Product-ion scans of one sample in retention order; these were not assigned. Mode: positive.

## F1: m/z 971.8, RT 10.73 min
ProductMz  Relative
969.4  13
827.9  8
770.9  10
767.5  7
767.0  8
762.8  7
702.9  12
634.9  9
605.9  8
555.5  8
554.5  11
553.5  7
512.3  10
498.9  8
495.6  15
494.6  19
443.3  10
442.3  16
441.4  8
441.3  100
430.9  8
420.9  9
362.9  12
361.4  8
359.0  7
326.0  8
266.0  8
257.0  9
255.9  7
228.0  7
227.0  31
200.0  8
147.0  11
144.0  7
130.0  8
107.0  7

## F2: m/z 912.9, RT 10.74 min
ProductMz  Relative
910.8  8
910.8  8
908.6  8
834.3  7
811.3  8
779.3  10
763.9  8
701.6  8
676.9  8
634.9  8
619.0  8
604.8  8
583.3  8
503.6  8
496.6  14
495.6  44
494.6  100
489.1  8
488.9  7
481.6  7
472.9  10
447.3  8
438.5  8
431.1  9
430.9  11
390.3  9
378.9  9
359.0  8
288.4  9
266.0  13
244.0  8
227.0  16
199.0  7
165.1  9
159.0  8
91.0  10

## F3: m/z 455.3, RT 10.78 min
ProductMz  Relative
455.5  9
455.3  100
455.2  4
453.4  4
453.3  3
453.3  4
453.2  10
452.3  3
447.7  4
441.3  3
440.1  4
437.2  3
421.2  3
419.8  3
413.3  3
407.3  5
389.2  3
385.2  3
353.5  4
349.2  5
341.9  4
330.8  4
329.1  5
320.9  10
319.0  4
306.9  3
288.9  3
284.9  3
267.2  4
252.9  4
230.3  3
229.0  3
184.9  3
182.9  4

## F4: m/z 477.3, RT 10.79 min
ProductMz  Relative
477.7  32
477.3  100
477.2  48
477.2  38
477.2  43
475.5  46
475.4  37
475.3  38
475.2  34
474.3  29
459.3  57
422.8  30
415.9  34
374.8  31
360.9  23
357.4  31
349.8  34
349.2  39
345.1  34
338.1  32
320.9  32
306.9  43
298.3  50
292.4  42
287.1  36
275.1  34
256.3  55
254.9  51
242.3  32
228.3  38
228.2  39
226.9  37
159.0  35
126.5  40

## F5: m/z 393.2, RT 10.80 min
ProductMz  Relative
393.3  3
393.2  100
391.3  2
391.3  1
391.2  4
391.1  2
390.4  2
390.2  3
390.2  2
388.7  2
373.2  2
362.2  2
356.3  3
323.0  2
311.0  2
306.9  2
275.1  2
257.1  2
253.6  2
226.9  12
226.6  2
190.9  3
175.1  3
174.9  2
172.1  2
159.0  3
149.0  2
129.1  2

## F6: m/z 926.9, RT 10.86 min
ProductMz  Relative
859.7  6
771.3  6
702.9  6
637.3  6
607.4  7
582.8  6
581.4  6
566.9  6
496.6  13
495.6  32
494.6  100
471.9  8
470.0  7
452.1  6
449.2  6
438.5  6
430.9  7
428.3  6
411.8  7
391.2  6
384.2  7
381.2  8
349.9  7
345.2  7
329.2  6
315.2  7
311.9  12
300.7  7
295.1  7
257.0  6
228.0  8
226.9  22
219.1  7
216.9  7
210.7  7
105.1  6

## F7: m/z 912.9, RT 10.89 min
ProductMz  Relative
913.1  7
909.6  13
773.7  8
767.5  7
765.5  8
741.9  8
605.9  8
513.3  8
498.9  7
496.6  8
495.6  55
494.6  100
485.3  9
481.6  15
475.3  9
473.1  7
460.9  8
456.9  8
446.9  7
439.5  7
439.0  9
438.5  15
430.9  14
355.1  10
308.2  8
285.1  9
284.9  8
267.0  10
256.1  8
228.0  9
226.9  27
208.0  8
159.0  9
147.1  9
122.1  8
80.5  8

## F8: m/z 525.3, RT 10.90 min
ProductMz  Relative
525.4  8
525.3  99
523.6  66
523.3  8
523.3  9
523.2  7
522.6  100
495.3  7
483.5  7
481.5  13
480.5  20
464.5  9
457.3  7
457.3  8
456.8  9
456.3  19
455.3  30
454.2  8
453.9  10
408.2  9
388.9  29
371.2  7
332.3  9
321.9  9
320.9  13
318.3  7
284.1  9
282.3  11
268.3  10
255.9  7
254.3  8
252.9  8
226.9  8
188.1  10
184.9  9
177.1  10

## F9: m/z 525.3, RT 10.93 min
ProductMz  Relative
525.4  4
525.3  100
523.6  27
522.7  4
522.6  64
522.3  4
492.6  5
481.5  20
480.5  18
457.3  4
456.3  16
455.3  11
454.2  5
445.5  5
443.3  5
391.9  5
389.9  5
388.8  5
321.9  5
320.9  5
320.9  7
319.2  6
318.9  4
305.0  6
300.9  4
256.3  4
253.1  6
252.9  9
247.2  5
242.9  6
232.1  7
228.2  7
215.1  6
184.9  9
156.9  5
134.0  5

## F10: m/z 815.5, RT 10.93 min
ProductMz  Relative
815.6  10
815.5  100
813.5  11
797.7  7
767.5  7
737.2  7
692.9  9
690.4  7
660.8  7
650.9  7
628.4  7
617.8  7
500.9  7
497.3  9
495.8  9
455.3  14
454.5  8
439.9  7
438.5  7
430.9  7
422.8  7
376.9  7
364.6  11
362.9  7
322.9  7
320.9  8
285.1  8
236.6  8
226.9  15
217.1  7
208.1  7
201.0  7
155.1  7
109.1  9
99.1  7
91.0  7

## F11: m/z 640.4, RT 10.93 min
ProductMz  Relative
640.4  100
640.1  11
638.7  14
638.5  12
637.5  13
637.4  12
637.3  10
609.9  11
599.9  17
591.3  11
575.3  12
572.9  11
572.3  15
531.1  10
530.4  12
507.8  12
497.8  12
494.6  10
484.8  15
469.2  13
442.8  14
437.2  10
362.9  11
344.9  11
296.9  10
283.3  12
267.0  11
243.1  13
232.1  10
230.1  11
227.2  15
198.0  11
184.9  12
169.1  18
150.4  10
141.0  11

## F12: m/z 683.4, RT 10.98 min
ProductMz  Relative
683.6  9
683.4  100
681.5  6
681.4  5
680.5  6
680.5  7
680.1  7
663.5  5
649.9  6
648.5  5
603.4  6
555.4  6
527.4  6
499.3  8
480.9  8
480.8  6
458.9  7
443.9  6
438.2  6
409.2  6
396.1  6
388.9  6
334.2  7
319.1  8
312.3  6
291.9  6
260.0  6
252.9  5
251.2  8
243.9  6
242.9  6
227.0  19
159.0  6
130.0  8
93.8  6
60.9  6

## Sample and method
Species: Cyanobacteria
Acquired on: maXis
Preparation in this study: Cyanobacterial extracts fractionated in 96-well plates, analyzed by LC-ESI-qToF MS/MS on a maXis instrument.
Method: LC-ESI-qToF MS/MS, maXis
Study: Cyanobacteria
